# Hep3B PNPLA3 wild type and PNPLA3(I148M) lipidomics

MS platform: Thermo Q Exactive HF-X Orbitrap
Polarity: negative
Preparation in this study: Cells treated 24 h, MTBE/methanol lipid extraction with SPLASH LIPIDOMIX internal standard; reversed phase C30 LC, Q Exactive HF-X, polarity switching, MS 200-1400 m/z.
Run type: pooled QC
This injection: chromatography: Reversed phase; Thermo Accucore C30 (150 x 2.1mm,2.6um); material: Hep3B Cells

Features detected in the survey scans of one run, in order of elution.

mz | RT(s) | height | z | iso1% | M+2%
737.5812 | 845 | 6.6e4 | 1 | 43 | -
882.5433 | 845 | 6.1e4 | - | - | -
913.5797 | 845 | 5.8e4 | - | - | -
714.5436 | 845 | 4.8e4 | - | - | -
665.6200 | 845 | 4.8e4 | - | - | -
285.2072 | 845 | 4.3e4 | - | - | -
925.5324 | 845 | 3.9e4 | - | - | -
904.5305 | 846 | 2.4e5 | 1 | 51 | -
1095.8529 | 846 | 1.8e5 | - | - | -
777.5495 | 846 | 1.1e5 | - | - | -
898.5147 | 846 | 1.1e5 | 1 | 54 | -
859.5828 | 846 | 9.5e4 | 1 | 66 | -
778.6361 | 846 | 8.2e4 | - | - | -
742.6312 | 846 | 7.9e4 | - | - | -
1040.5045 | 846 | 5.9e4 | 1 | 48 | -
250.9645 | 846 | 5.4e4 | - | - | -
933.6434 | 846 | 5.2e4 | - | - | -
912.5753 | 846 | 5.2e4 | - | - | -
1397.8517 | 847 | 3.3e5 | 1 | 92 | 41
966.5001 | 847 | 1.1e5 | 1 | 40 | -
484.9998 | 847 | 9.6e4 | - | - | -
795.6311 | 847 | 6.7e4 | - | - | -
1034.4871 | 847 | 6.1e4 | - | - | -
950.6090 | 847 | 5.9e4 | - | - | -
772.5696 | 847 | 5.1e4 | - | - | -
1465.8348 | 847 | 5.0e4 | 1 | 88 | -
853.5285 | 847 | 4.9e4 | - | - | -
1164.7624 | 848 | 3.1e5 | 1 | 61 | 23
815.6019 | 848 | 1.8e5 | 1 | 74 | -
1024.6606 | 848 | 1.8e5 | 1 | 65 | 28
865.5793 | 848 | 1.3e5 | - | - | -
310.9310 | 848 | 1.1e5 | - | - | -
241.9960 | 848 | 9.7e4 | - | - | -
972.5178 | 848 | 9.5e4 | 1 | 68 | -
407.1687 | 848 | 6.2e4 | - | - | -
674.4848 | 848 | 5.7e4 | - | - | -
852.5171 | 848 | 5.3e4 | - | - | -
1097.8605 | 848 | 5.0e4 | - | - | -
314.1123 | 848 | 4.6e4 | - | - | -
950.5244 | 848 | 4.3e4 | - | - | -
762.3847 | 848 | 4.1e4 | - | - | -
1351.8451 | 849 | 8.5e4 | 1 | 85 | 40
1464.8942 | 849 | 6.1e4 | - | - | -
216.8792 | 849 | 4.6e4 | - | - | -
1075.8848 | 849 | 4.5e4 | 1 | 76 | -
653.5483 | 850 | 1.1e5 | 1 | 41 | -
647.4659 | 850 | 8.5e4 | 1 | 44 | -
378.9183 | 850 | 6.6e4 | - | - | -
826.6406 | 850 | 1.9e5 | 1 | 46 | 15
1196.7875 | 850 | 1.5e5 | 1 | 58 | -
206.9722 | 850 | 1.3e5 | - | - | -
590.5518 | 850 | 1.0e5 | 1 | 46 | -
626.5283 | 850 | 8.6e4 | 1 | 48 | 44
932.6388 | 850 | 8.0e4 | - | - | -
817.6157 | 850 | 6.8e4 | - | - | -
894.6279 | 850 | 4.4e4 | - | - | -
840.6129 | 851 | 2.0e5 | 1 | 53 | -
991.6578 | 851 | 7.9e4 | 1 | 75 | -
769.6240 | 852 | 1.4e5 | 1 | 41 | -
897.6317 | 853 | 2.1e5 | 1 | 59 | -
1036.5694 | 853 | 1.0e5 | - | - | -
934.6538 | 853 | 8.8e4 | 1 | 80 | -
1368.8452 | 853 | 7.4e4 | - | - | -
676.5569 | 853 | 5.0e4 | - | - | -
871.6163 | 854 | 2.8e5 | 1 | 55 | -
939.6041 | 854 | 6.4e4 | - | - | -
1367.8397 | 854 | 5.4e4 | - | - | -
239.0922 | 854 | 5.0e4 | - | - | -
462.3224 | 854 | 4.4e4 | - | - | -
866.6296 | 855 | 9.2e4 | - | - | -
482.3358 | 855 | 5.9e4 | - | - | -
965.6436 | 856 | 2.6e5 | 1 | 45 | 22
743.6037 | 856 | 1.9e5 | - | - | -
754.6200 | 856 | 5.8e4 | - | - | -
970.5881 | 856 | 4.4e4 | - | - | -
888.5737 | 857 | 2.0e5 | 1 | 66 | 25
1261.8138 | 857 | 1.0e5 | - | - | -
906.6230 | 857 | 9.2e4 | - | - | -
499.4354 | 857 | 9.1e4 | - | - | -
454.4348 | 857 | 8.0e4 | - | - | -
702.5863 | 857 | 6.4e4 | - | - | -
688.5887 | 858 | 1.2e5 | 1 | 55 | -
942.5689 | 858 | 8.0e4 | - | - | -
786.5270 | 858 | 1.3e5 | 1 | 44 | -
1595.2027 | 858 | 9.9e4 | - | - | -
537.5251 | 858 | 6.7e4 | - | - | -
1098.5382 | 858 | 4.8e4 | - | - | -
214.4152 | 859 | 2.0e5 | - | - | -
994.5981 | 859 | 1.4e5 | 1 | 46 | -
884.5593 | 859 | 1.1e5 | - | - | -
312.1718 | 859 | 6.2e4 | - | - | -
818.5898 | 860 | 2.6e5 | 1 | 49 | -
900.5305 | 860 | 2.3e5 | 1 | 49 | -
906.5456 | 860 | 1.7e5 | 1 | 80 | -
1138.7469 | 860 | 1.4e5 | 1 | 59 | -
1543.1482 | 860 | 1.3e5 | - | - | -
850.5994 | 860 | 1.1e5 | - | - | -
1584.1945 | 860 | 1.0e5 | 1 | 139 | -
988.5807 | 860 | 9.7e4 | - | - | -
767.6075 | 860 | 9.0e4 | - | - | -
302.8275 | 860 | 7.7e4 | - | - | -
1646.2321 | 861 | 1.8e5 | - | - | -
968.5220 | 861 | 6.8e4 | - | - | -
1620.2155 | 862 | 2.4e5 | 1 | 81 | -
1643.2681 | 862 | 1.0e5 | 1 | 89 | -
208.1571 | 862 | 8.1e4 | - | - | -
1516.1327 | 863 | 2.3e5 | 1 | 88 | 71
832.6820 | 863 | 1.6e5 | - | - | -
963.5685 | 863 | 1.4e5 | - | - | -
208.1519 | 863 | 8.6e4 | - | - | -
294.1793 | 863 | 6.6e4 | - | - | -
795.6370 | 864 | 3.0e5 | 1 | 54 | -
738.6726 | 864 | 2.4e5 | - | - | -
214.4116 | 864 | 2.2e5 | - | - | -
750.5089 | 864 | 2.1e5 | - | - | -
799.6079 | 864 | 2.0e5 | - | - | -
744.1978 | 864 | 1.5e5 | - | - | -
1600.1517 | 864 | 1.3e5 | 1 | 120 | -
746.5212 | 864 | 9.9e4 | - | - | -
751.5276 | 864 | 8.8e4 | - | - | -
832.1834 | 864 | 8.7e4 | - | - | -
1626.1687 | 864 | 8.5e4 | - | - | -
680.5469 | 864 | 8.1e4 | - | - | -
942.5003 | 865 | 1.8e5 | - | - | -
1647.2344 | 865 | 1.7e5 | 1 | 64 | -
1555.2149 | 865 | 1.6e5 | 1 | 93 | -
1506.1458 | 865 | 1.6e5 | 1 | 85 | 64
1512.0962 | 865 | 1.4e5 | 1 | 99 | -
790.5592 | 865 | 1.2e5 | - | - | -
473.2823 | 865 | 1.1e5 | - | - | -
803.5845 | 865 | 8.7e4 | - | - | -
727.6480 | 865 | 8.3e4 | - | - | -
858.5455 | 865 | 3.3e5 | - | - | -
744.9255 | 865 | 2.2e5 | 1 | 50 | -
828.5167 | 865 | 2.0e5 | 1 | 63 | -
807.5587 | 865 | 8.4e4 | - | - | -
917.6147 | 866 | 3.1e5 | 1 | 47 | -
612.5586 | 866 | 1.5e5 | - | - | -
694.6000 | 866 | 1.5e5 | - | - | -
678.5485 | 867 | 2.8e5 | - | - | -
777.5635 | 867 | 2.3e5 | - | - | -
832.5151 | 867 | 2.3e5 | - | - | -
1449.8439 | 867 | 1.2e5 | - | - | -
948.5177 | 867 | 1.1e5 | - | - | -
840.6706 | 867 | 5.5e4 | - | - | -
208.4030 | 867 | 4.5e4 | - | - | -
839.6530 | 868 | 1.0e5 | - | - | -
825.6503 | 868 | 9.9e4 | - | - | -
833.0631 | 868 | 8.0e4 | - | - | -
1335.8508 | 868 | 8.0e4 | - | - | -
714.5438 | 868 | 7.1e4 | - | - | -
925.6545 | 868 | 6.7e4 | - | - | -
850.5581 | 868 | 6.6e4 | - | - | -
888.5736 | 869 | 2.6e5 | 1 | 40 | -
1096.8563 | 869 | 1.6e5 | - | - | -
832.5334 | 869 | 1.5e5 | - | - | -
1148.7658 | 869 | 1.4e5 | 1 | 56 | -
833.0532 | 869 | 1.0e5 | - | - | -
1075.8854 | 869 | 5.9e4 | - | - | -
302.8325 | 869 | 5.7e4 | - | - | -
794.6323 | 870 | 3.1e5 | - | - | -
1622.2209 | 870 | 1.0e5 | - | - | -
833.7034 | 870 | 9.0e4 | - | - | -
829.5987 | 870 | 7.9e4 | - | - | -
832.4894 | 870 | 7.6e4 | - | - | -
239.1287 | 870 | 4.0e4 | - | - | -
962.5657 | 871 | 2.6e5 | - | - | -
890.5937 | 871 | 2.1e5 | 1 | 44 | -
849.5977 | 871 | 1.7e5 | - | - | -
916.5685 | 871 | 1.0e5 | 1 | 63 | -
1262.7590 | 871 | 7.8e4 | - | - | -
991.6340 | 871 | 5.6e4 | - | - | -
297.1621 | 871 | 5.1e4 | - | - | -
802.5979 | 871 | 5.0e4 | - | - | -
840.5717 | 871 | 5.0e4 | - | - | -
1688.2029 | 871 | 4.7e4 | 1 | 99 | -
719.5860 | 871 | 4.6e4 | - | - | -
995.6010 | 872 | 8.6e4 | - | - | -
968.5823 | 873 | 3.5e5 | 1 | 53 | -
688.5887 | 873 | 1.7e5 | 1 | 56 | -
756.5775 | 873 | 1.3e5 | - | - | -
946.5874 | 873 | 1.0e5 | 1 | 62 | -
778.6366 | 873 | 9.4e4 | - | - | -
870.6220 | 873 | 7.1e4 | - | - | -
716.5237 | 873 | 6.8e4 | - | - | -
1062.5843 | 873 | 5.5e4 | - | - | -
1643.2674 | 873 | 4.4e4 | - | - | -
1030.5530 | 874 | 1.0e5 | 1 | 56 | -
679.5516 | 874 | 6.9e4 | - | - | -
836.5430 | 874 | 4.1e4 | - | - | -
942.5699 | 874 | 5.8e4 | - | - | -
648.4694 | 874 | 4.5e4 | - | - | -
992.6370 | 874 | 4.1e4 | - | - | -
786.5293 | 874 | 4.0e4 | - | - | -
1036.5701 | 875 | 1.4e5 | - | - | -
1452.8915 | 875 | 5.2e4 | 1 | 87 | -
1104.5569 | 876 | 6.9e4 | 1 | 65 | -
776.6018 | 876 | 6.2e4 | - | - | -
760.5142 | 876 | 5.3e4 | - | - | -
1178.7789 | 876 | 4.8e4 | - | - | -
780.6378 | 876 | 4.8e4 | - | - | -
1099.5432 | 876 | 4.7e4 | - | - | -
832.7528 | 876 | 4.4e4 | - | - | -
779.6401 | 876 | 3.9e4 | - | - | -
764.5592 | 877 | 1.4e5 | 1 | 58 | -
214.4120 | 877 | 8.3e4 | - | - | -
708.6150 | 877 | 7.6e4 | 1 | 40 | -
959.6025 | 877 | 4.6e4 | - | - | -
1164.7628 | 878 | 1.6e5 | 1 | 62 | -
770.6272 | 878 | 8.3e4 | - | - | -
1037.5744 | 878 | 7.6e4 | - | - | -
934.6546 | 878 | 4.1e4 | - | - | -
862.5587 | 879 | 3.1e5 | 1 | 46 | -
892.6060 | 879 | 1.2e5 | 1 | 61 | -
894.6284 | 879 | 9.5e4 | 1 | 62 | -
650.5729 | 879 | 9.4e4 | - | - | -
965.6200 | 879 | 8.6e4 | - | - | -
930.5464 | 879 | 8.2e4 | 1 | 44 | -
854.5915 | 879 | 6.6e4 | - | - | -
853.6605 | 879 | 6.2e4 | - | - | -
668.5838 | 879 | 5.6e4 | 1 | 68 | -
718.5628 | 879 | 4.9e4 | - | - | -
1172.5454 | 879 | 4.2e4 | - | - | -
897.6320 | 880 | 3.0e5 | 1 | 63 | -
815.6046 | 880 | 2.4e5 | - | - | -
777.6346 | 880 | 2.0e5 | - | - | -
1097.8605 | 880 | 7.0e4 | - | - | -
873.5675 | 880 | 5.2e4 | - | - | -
1423.8276 | 881 | 1.1e5 | 1 | 92 | 44
811.5819 | 881 | 1.1e5 | - | - | -
649.5139 | 881 | 8.5e4 | - | - | -
1397.8507 | 881 | 6.1e4 | 1 | 93 | -
1309.8372 | 881 | 5.6e4 | 1 | 115 | -
1321.3269 | 881 | 8.7e4 | 1 | 107 | -
1389.3153 | 881 | 6.8e4 | 1 | 107 | 106
223.0281 | 881 | 6.2e4 | - | - | -
800.6123 | 881 | 4.6e4 | - | - | -
239.0594 | 881 | 4.2e4 | - | - | -
884.6386 | 882 | 3.3e5 | 1 | 55 | -
673.4817 | 882 | 1.3e5 | - | - | -
1249.8149 | 882 | 1.0e5 | 1 | 88 | 38
1032.7212 | 883 | 3.1e5 | 1 | 63 | 23
769.6211 | 883 | 1.7e5 | - | - | -
966.6228 | 884 | 4.3e4 | - | - | -
882.6237 | 885 | 2.6e5 | - | - | -
692.5452 | 885 | 2.1e5 | 1 | 48 | -
624.5574 | 885 | 2.0e5 | 1 | 49 | -
732.5547 | 885 | 1.4e5 | 1 | 62 | -
612.5576 | 885 | 1.1e5 | 1 | 61 | -
876.6250 | 885 | 7.8e4 | 1 | 72 | 31
1305.8410 | 885 | 6.3e4 | 1 | 107 | -
1100.7080 | 885 | 4.4e4 | - | - | -
680.5454 | 886 | 8.0e4 | 1 | 54 | -
886.6451 | 887 | 5.8e4 | - | - | -
770.6330 | 887 | 4.0e4 | 1 | 60 | -
275.0764 | 887 | 3.9e4 | - | - | -
883.6266 | 888 | 1.5e5 | - | - | -
300.0964 | 888 | 1.1e5 | 1 | 17 | -
803.5895 | 889 | 1.4e5 | - | - | -
216.8792 | 889 | 6.0e4 | - | - | -
699.4963 | 889 | 4.8e4 | - | - | -
750.5863 | 890 | 4.7e4 | - | - | -
1219.8046 | 890 | 9.9e4 | 1 | 81 | 35
1002.7101 | 890 | 6.3e4 | 1 | 49 | -
595.3254 | 890 | 4.3e4 | - | - | -
676.5887 | 891 | 2.3e5 | 1 | 58 | 12
1132.7709 | 891 | 2.3e5 | 1 | 74 | 29
1095.8529 | 891 | 1.9e5 | - | - | -
222.8778 | 891 | 9.8e4 | - | - | -
220.8772 | 891 | 7.7e4 | - | - | -
218.8775 | 891 | 4.5e4 | - | - | -
1173.7998 | 891 | 4.5e4 | 1 | 73 | -
359.0709 | 891 | 4.2e4 | - | - | -
866.5908 | 892 | 2.0e5 | 1 | 55 | 27
1314.7514 | 892 | 1.3e5 | 1 | 66 | 25
1168.7516 | 892 | 1.2e5 | 1 | 66 | 56
407.1688 | 892 | 8.7e4 | - | - | -
219.8783 | 892 | 7.1e4 | - | - | -
685.5055 | 892 | 5.3e4 | - | - | -
1196.7728 | 892 | 4.5e4 | - | - | -
1308.7346 | 892 | 4.5e4 | 1 | 75 | -
1382.7382 | 892 | 4.3e4 | 1 | 84 | -
650.5172 | 892 | 4.1e4 | - | - | -
657.4749 | 893 | 7.4e4 | - | - | -
1263.7454 | 893 | 4.6e4 | 1 | 64 | -
629.4433 | 893 | 4.5e4 | 1 | 63 | -
271.0160 | 894 | 1.9e5 | - | - | -
875.6863 | 894 | 1.0e5 | 1 | 63 | 31
1038.6771 | 894 | 6.7e4 | 1 | 45 | -
820.6092 | 895 | 1.2e5 | 1 | 52 | -
1006.7041 | 895 | 4.4e4 | - | - | -
752.5607 | 895 | 4.2e4 | - | - | -
805.6436 | 896 | 2.3e5 | 1 | 42 | -
774.5870 | 896 | 7.1e4 | 1 | 58 | -
221.8785 | 896 | 4.3e4 | - | - | -
706.5992 | 896 | 4.3e4 | 1 | 62 | -
840.6577 | 897 | 2.8e5 | 1 | 50 | 14
782.5713 | 897 | 5.7e4 | 1 | 64 | -
940.6702 | 897 | 4.8e4 | - | - | -
224.8800 | 897 | 4.0e4 | - | - | -
872.6838 | 898 | 2.2e5 | 1 | 57 | -
974.5330 | 898 | 4.9e4 | 1 | 44 | -
838.5585 | 899 | 2.4e5 | 1 | 54 | -
1482.9046 | 899 | 2.3e5 | 1 | 78 | 40
906.5458 | 899 | 8.9e4 | 1 | 47 | -
867.6339 | 899 | 4.1e4 | - | - | -
783.6379 | 900 | 1.0e5 | 1 | 51 | -
1161.7352 | 900 | 7.8e4 | - | - | -
1449.8440 | 900 | 6.4e4 | 1 | 69 | 49
1381.8571 | 900 | 3.2e5 | 1 | 83 | 43
751.5153 | 900 | 6.1e4 | - | - | -
870.5634 | 902 | 8.0e4 | 1 | 57 | 83
650.5732 | 903 | 1.7e5 | 1 | 36 | -
979.6351 | 903 | 6.9e4 | 1 | 60 | -
873.6731 | 903 | 6.5e4 | - | - | -
1162.7387 | 903 | 5.4e4 | - | - | -
613.5052 | 904 | 3.3e5 | 1 | 38 | -
911.6483 | 904 | 2.3e5 | 1 | 51 | 21
1194.7741 | 904 | 1.8e5 | 1 | 72 | 42
726.6245 | 904 | 1.6e5 | 1 | 55 | -
794.6136 | 904 | 1.3e5 | - | - | -
657.5111 | 904 | 1.3e5 | - | - | -
629.4919 | 904 | 8.0e4 | 1 | 59 | -
680.6195 | 904 | 7.2e4 | - | - | -
1347.8109 | 904 | 5.7e4 | 1 | 65 | -
692.5839 | 904 | 4.7e4 | 1 | 63 | -
784.5869 | 905 | 2.9e5 | 1 | 51 | -
499.4355 | 905 | 1.4e5 | 1 | 38 | -
397.3687 | 905 | 1.2e5 | - | - | -
221.1543 | 905 | 1.1e5 | - | - | -
248.9482 | 905 | 8.8e4 | - | - | -
1142.7341 | 905 | 7.1e4 | 1 | 75 | 51
483.4420 | 905 | 6.9e4 | - | - | -
285.2072 | 905 | 6.1e4 | - | - | -
1008.9013 | 905 | 4.9e4 | - | - | -
541.4831 | 905 | 4.7e4 | - | - | -
1193.7878 | 905 | 4.3e4 | - | - | -
229.1442 | 905 | 4.1e4 | - | - | -
497.4582 | 905 | 3.9e4 | - | - | -
683.5284 | 906 | 3.2e5 | 1 | 46 | -
1028.8697 | 906 | 3.0e5 | - | - | -
311.1686 | 906 | 2.9e5 | 1 | 19 | -
523.5096 | 906 | 1.9e5 | - | - | -
425.4001 | 906 | 1.8e5 | 1 | 32 | -
1106.7556 | 906 | 1.8e5 | 1 | 60 | 27
277.1445 | 906 | 1.5e5 | - | - | -
537.5253 | 906 | 1.3e5 | 1 | 45 | -
1288.7359 | 906 | 1.3e5 | 1 | 47 | -
555.4986 | 906 | 1.1e5 | - | - | -
551.5412 | 906 | 1.1e5 | - | - | -
511.4734 | 906 | 7.9e4 | - | - | -
748.6189 | 906 | 7.6e4 | - | - | -
271.2281 | 906 | 7.2e4 | - | - | -
579.5724 | 906 | 6.4e4 | - | - | -
757.6470 | 906 | 6.3e4 | 1 | 56 | -
1234.0432 | 906 | 6.1e4 | 1 | 77 | -
255.2328 | 906 | 6.0e4 | - | - | -
267.0099 | 906 | 6.0e4 | - | - | -
682.5984 | 906 | 5.4e4 | - | - | -
1204.7931 | 906 | 5.3e4 | 1 | 103 | -
493.4629 | 906 | 5.2e4 | - | - | -
745.5623 | 906 | 5.1e4 | - | - | -
250.1085 | 906 | 4.9e4 | - | - | -
852.5747 | 906 | 4.8e4 | - | - | -
247.8198 | 906 | 4.4e4 | - | - | -
550.8645 | 906 | 4.4e4 | - | - | -
309.1710 | 906 | 4.3e4 | - | - | -
479.4468 | 906 | 4.2e4 | - | - | -
424.9114 | 906 | 4.1e4 | - | - | -
495.4784 | 907 | 3.3e5 | 1 | 32 | -
446.9057 | 907 | 2.1e5 | - | - | -
294.9527 | 907 | 1.4e5 | - | - | -
236.1053 | 907 | 1.3e5 | - | - | -
473.2826 | 907 | 1.1e5 | 1 | 37 | -
288.9365 | 907 | 8.8e4 | - | - | -
528.4697 | 907 | 7.9e4 | - | - | -
404.9293 | 907 | 7.5e4 | - | - | -
204.9701 | 907 | 7.1e4 | - | - | -
400.9093 | 907 | 6.7e4 | - | - | -
565.5566 | 907 | 6.5e4 | 1 | 56 | -
611.5626 | 907 | 6.3e4 | - | - | -
394.8921 | 907 | 6.0e4 | - | - | -
295.2278 | 907 | 5.8e4 | - | - | -
527.3379 | 907 | 5.2e4 | - | - | -
739.5552 | 907 | 5.1e4 | - | - | -
536.8842 | 907 | 5.0e4 | - | - | -
715.5519 | 907 | 4.8e4 | - | - | -
576.8638 | 907 | 4.7e4 | - | - | -
732.5545 | 907 | 4.5e4 | - | - | -
334.9974 | 907 | 4.3e4 | - | - | -
248.9883 | 907 | 4.3e4 | - | - | -
248.9797 | 907 | 3.9e4 | - | - | -
378.9184 | 908 | 3.5e5 | - | - | -
232.9864 | 908 | 2.8e5 | - | - | -
395.3893 | 908 | 2.1e5 | 1 | 27 | -
452.9227 | 908 | 1.8e5 | - | - | -
514.8929 | 908 | 1.4e5 | - | - | -
1260.0582 | 908 | 1.1e5 | 1 | 105 | -
846.6695 | 908 | 1.0e5 | 1 | 48 | -
666.5105 | 908 | 7.9e4 | - | - | -
